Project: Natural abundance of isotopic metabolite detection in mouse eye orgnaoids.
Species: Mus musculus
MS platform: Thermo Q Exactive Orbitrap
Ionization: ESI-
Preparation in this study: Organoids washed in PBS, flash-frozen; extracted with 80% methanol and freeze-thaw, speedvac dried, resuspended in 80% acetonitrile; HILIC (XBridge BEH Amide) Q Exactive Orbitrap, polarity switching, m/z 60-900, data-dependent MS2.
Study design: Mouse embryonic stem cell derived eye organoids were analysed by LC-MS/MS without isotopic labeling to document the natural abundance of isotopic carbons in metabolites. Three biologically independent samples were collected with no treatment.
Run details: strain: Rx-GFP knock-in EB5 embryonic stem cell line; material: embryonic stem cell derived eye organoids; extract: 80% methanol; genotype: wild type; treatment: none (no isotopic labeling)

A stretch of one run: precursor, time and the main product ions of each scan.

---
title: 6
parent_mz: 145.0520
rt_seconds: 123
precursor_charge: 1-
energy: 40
mz_values: [61.9883,89.0249]
intensity_values: [1558,10000]

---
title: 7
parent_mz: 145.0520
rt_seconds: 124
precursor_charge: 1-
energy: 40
mz_values: [61.9882,63.0642,89.0249,118.0410]
intensity_values: [1792,101,10000,124]

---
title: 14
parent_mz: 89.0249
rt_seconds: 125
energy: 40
mz_values: [51.0579,53.0125,89.0249]
intensity_values: [2115,2397,10000]

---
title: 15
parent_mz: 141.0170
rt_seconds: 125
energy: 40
mz_values: [50.9174,54.9112,59.0137,59.0161,64.0540,75.9724,85.9090]
intensity_values: [516,684,10000,1287,773,809,699]

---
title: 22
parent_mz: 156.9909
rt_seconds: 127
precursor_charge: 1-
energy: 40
mz_values: [59.0137]
intensity_values: [10000]

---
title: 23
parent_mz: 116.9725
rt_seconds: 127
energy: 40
mz_values: [59.0137,71.0505,73.0296,99.0093]
intensity_values: [10000,1132,4265,618]

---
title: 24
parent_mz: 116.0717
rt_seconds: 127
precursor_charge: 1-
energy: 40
mz_values: [54.7099,58.2356,77.8782,108.6825,116.0717]
intensity_values: [114,105,101,143,10000]

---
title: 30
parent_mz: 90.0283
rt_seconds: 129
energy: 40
mz_values: [72.0172,81.0724,83.9392,90.0283]
intensity_values: [290,154,149,10000]

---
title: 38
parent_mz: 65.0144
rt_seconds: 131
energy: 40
mz_values: [61.7134,65.0144]
intensity_values: [743,10000]

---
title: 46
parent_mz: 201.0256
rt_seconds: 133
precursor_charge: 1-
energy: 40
mz_values: [59.0137,89.0249,157.0357,201.0259]
intensity_values: [10000,242,1064,341]

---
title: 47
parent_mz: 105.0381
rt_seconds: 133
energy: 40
mz_values: [58.0288,60.0126,61.0204,74.0240,76.0397,105.0382]
intensity_values: [511,262,4792,151,10000,3936]

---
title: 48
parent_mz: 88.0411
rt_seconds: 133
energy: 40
mz_values: [71.0139,88.0408]
intensity_values: [168,10000]

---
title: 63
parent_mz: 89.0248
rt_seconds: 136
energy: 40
mz_values: [71.0141,80.9156,89.0249]
intensity_values: [312,260,10000]

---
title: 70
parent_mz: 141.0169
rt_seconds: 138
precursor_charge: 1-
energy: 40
mz_values: [59.0137]
intensity_values: [10000]

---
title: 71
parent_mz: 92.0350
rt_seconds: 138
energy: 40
mz_values: [51.4203,70.0386,74.0240,86.7958,92.0351]
intensity_values: [170,199,359,230,10000]

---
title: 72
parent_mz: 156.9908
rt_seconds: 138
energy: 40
mz_values: [59.0137]
intensity_values: [10000]

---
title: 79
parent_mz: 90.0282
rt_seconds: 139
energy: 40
mz_values: [66.2711,68.3644,68.6031,72.0172,80.2390,85.6062,88.0128,88.4514,90.0284]
intensity_values: [274,195,204,324,182,199,238,182,10000]

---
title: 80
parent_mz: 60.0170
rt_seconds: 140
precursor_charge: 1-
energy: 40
mz_values: [60.0171]
intensity_values: [10000]

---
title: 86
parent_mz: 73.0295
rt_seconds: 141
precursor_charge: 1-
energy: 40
mz_values: [57.9933,58.0058,58.5521]
intensity_values: [10000,2957,1798]

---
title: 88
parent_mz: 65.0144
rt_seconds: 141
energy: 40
mz_values: [64.0066,65.0145]
intensity_values: [391,10000]

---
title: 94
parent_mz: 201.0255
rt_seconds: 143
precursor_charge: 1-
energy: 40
mz_values: [59.0137,157.0356,201.0257]
intensity_values: [10000,1015,320]

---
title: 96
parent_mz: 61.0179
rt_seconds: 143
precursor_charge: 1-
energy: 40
mz_values: [61.0179,61.0205]
intensity_values: [10000,1292]

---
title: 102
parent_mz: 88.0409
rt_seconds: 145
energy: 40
mz_values: [63.1851,77.7149,88.0408]
intensity_values: [126,153,10000]

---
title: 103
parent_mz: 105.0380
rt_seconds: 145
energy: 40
mz_values: [58.0289,61.0204,76.0397,105.0381]
intensity_values: [687,4360,10000,4556]

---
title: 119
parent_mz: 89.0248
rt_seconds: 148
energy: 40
mz_values: [50.9898,71.0138,74.8773,76.9801,89.0249]
intensity_values: [205,314,209,217,10000]

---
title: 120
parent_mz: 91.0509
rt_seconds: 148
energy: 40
mz_values: [50.0031,51.7918,56.8258,77.3470,91.0510]
intensity_values: [224,174,195,194,10000]

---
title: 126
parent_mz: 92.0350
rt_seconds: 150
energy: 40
mz_values: [50.3716,52.7306,67.2044,77.7955,88.1705,92.0351]
intensity_values: [157,143,204,195,179,10000]

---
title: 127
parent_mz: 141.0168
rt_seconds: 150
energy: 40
mz_values: [59.0137]
intensity_values: [10000]

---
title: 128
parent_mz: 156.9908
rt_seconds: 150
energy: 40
mz_values: [59.0137]
intensity_values: [10000]

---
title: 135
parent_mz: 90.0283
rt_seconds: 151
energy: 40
mz_values: [53.4947,55.1265,61.6005,66.0675,67.8943,90.0283]
intensity_values: [131,147,135,130,148,10000]

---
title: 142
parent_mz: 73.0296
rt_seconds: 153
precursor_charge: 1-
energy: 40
mz_values: [53.3736,57.9933,58.0058]
intensity_values: [1409,10000,2712]

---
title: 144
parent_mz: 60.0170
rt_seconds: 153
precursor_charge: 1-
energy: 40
mz_values: [60.0171]
intensity_values: [10000]

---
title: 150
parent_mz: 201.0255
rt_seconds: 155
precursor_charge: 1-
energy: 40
mz_values: [59.0137,89.0249,157.0358,201.0255]
intensity_values: [10000,146,948,293]

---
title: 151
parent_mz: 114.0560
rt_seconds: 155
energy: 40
mz_values: [68.0506,114.0560]
intensity_values: [135,10000]

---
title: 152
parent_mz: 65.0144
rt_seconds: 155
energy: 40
mz_values: [64.0066,65.0145]
intensity_values: [303,10000]

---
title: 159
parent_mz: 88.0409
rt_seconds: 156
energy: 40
mz_values: [54.2510,55.9943,59.7225,68.0030,72.3668,88.0408]
intensity_values: [129,122,119,140,148,10000]

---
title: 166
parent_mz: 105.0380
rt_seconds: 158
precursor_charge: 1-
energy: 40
mz_values: [58.0288,61.0204,64.9710,76.0397,86.9023,105.0382]
intensity_values: [942,4421,243,10000,216,3589]

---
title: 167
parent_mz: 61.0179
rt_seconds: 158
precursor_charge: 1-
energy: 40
mz_values: [61.0179,61.0205]
intensity_values: [10000,1339]

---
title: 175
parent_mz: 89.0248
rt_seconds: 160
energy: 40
mz_values: [64.0558,79.1883,89.0249]
intensity_values: [216,226,10000]

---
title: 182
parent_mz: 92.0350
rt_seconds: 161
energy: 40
mz_values: [50.7403,82.8232,92.0351]
intensity_values: [336,389,10000]

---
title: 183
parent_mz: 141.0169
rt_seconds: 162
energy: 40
mz_values: [59.0137]
intensity_values: [10000]

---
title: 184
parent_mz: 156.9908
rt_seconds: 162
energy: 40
mz_values: [59.0137]
intensity_values: [10000]

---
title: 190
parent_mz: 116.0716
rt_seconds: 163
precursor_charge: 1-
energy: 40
mz_values: [54.4845,54.8513,75.6799,86.8257,116.0716]
intensity_values: [113,102,106,127,10000]

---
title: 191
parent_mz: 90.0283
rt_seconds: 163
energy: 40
mz_values: [58.0696,61.0975,61.2358,61.7647,72.0174,86.3646,90.0283]
intensity_values: [187,220,220,187,264,188,10000]

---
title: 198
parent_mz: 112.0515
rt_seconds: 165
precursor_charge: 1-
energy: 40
mz_values: [68.0016,112.0516]
intensity_values: [287,10000]

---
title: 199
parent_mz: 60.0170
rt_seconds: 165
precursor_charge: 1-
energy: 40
mz_values: [59.9851,60.0171]
intensity_values: [56,10000]

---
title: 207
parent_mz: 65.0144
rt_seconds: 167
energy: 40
mz_values: [64.0066,65.0145]
intensity_values: [378,10000]

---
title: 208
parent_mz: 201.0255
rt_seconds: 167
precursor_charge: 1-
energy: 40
mz_values: [59.0137,79.9577,121.0659,157.0357,201.0243]
intensity_values: [10000,158,718,935,674]

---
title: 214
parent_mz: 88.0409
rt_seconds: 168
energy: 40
mz_values: [55.4103,56.5293,57.1278,62.4637,67.0688,68.6605,71.0136,76.5811,88.0408]
intensity_values: [106,111,101,140,101,129,136,136,10000]

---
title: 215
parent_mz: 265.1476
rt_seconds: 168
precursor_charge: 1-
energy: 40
mz_values: [59.0136,96.9610,265.1479]
intensity_values: [450,10000,8394]

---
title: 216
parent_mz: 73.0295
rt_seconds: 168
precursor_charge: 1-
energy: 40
mz_values: [51.3266,51.9436,55.2706,57.9933,58.0059]
intensity_values: [1339,1100,1085,10000,2908]

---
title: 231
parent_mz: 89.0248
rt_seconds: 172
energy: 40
mz_values: [59.5150,67.5897,79.8084,89.0249]
intensity_values: [214,199,250,10000]

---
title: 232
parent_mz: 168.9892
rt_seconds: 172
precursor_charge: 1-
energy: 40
mz_values: [57.9034,77.9762,107.1419,125.0983,125.1076,127.0515,168.9897]
intensity_values: [2522,3157,3938,6143,9429,3855,10000]

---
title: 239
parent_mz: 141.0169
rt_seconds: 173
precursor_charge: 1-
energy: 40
mz_values: [59.0137,122.9996]
intensity_values: [10000,100]

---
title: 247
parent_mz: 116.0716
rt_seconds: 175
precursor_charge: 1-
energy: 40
mz_values: [57.2767,116.0717]
intensity_values: [106,10000]

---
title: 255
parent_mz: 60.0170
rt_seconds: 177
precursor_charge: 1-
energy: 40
mz_values: [60.0171]
intensity_values: [10000]

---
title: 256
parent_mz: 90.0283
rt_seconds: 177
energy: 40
mz_values: [51.0185,72.0172,75.9948,88.0122,90.0283]
intensity_values: [154,174,148,191,10000]

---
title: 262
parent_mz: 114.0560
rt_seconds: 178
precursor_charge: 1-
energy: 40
mz_values: [113.8588,114.0559]
intensity_values: [115,10000]

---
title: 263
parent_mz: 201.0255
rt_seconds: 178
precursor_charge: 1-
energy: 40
mz_values: [59.0137,121.0658,157.0356,201.0248]
intensity_values: [10000,374,1046,345]

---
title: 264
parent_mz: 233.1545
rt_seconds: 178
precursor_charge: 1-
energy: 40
mz_values: [233.1064,233.1548,233.2034]
intensity_values: [62,10000,79]
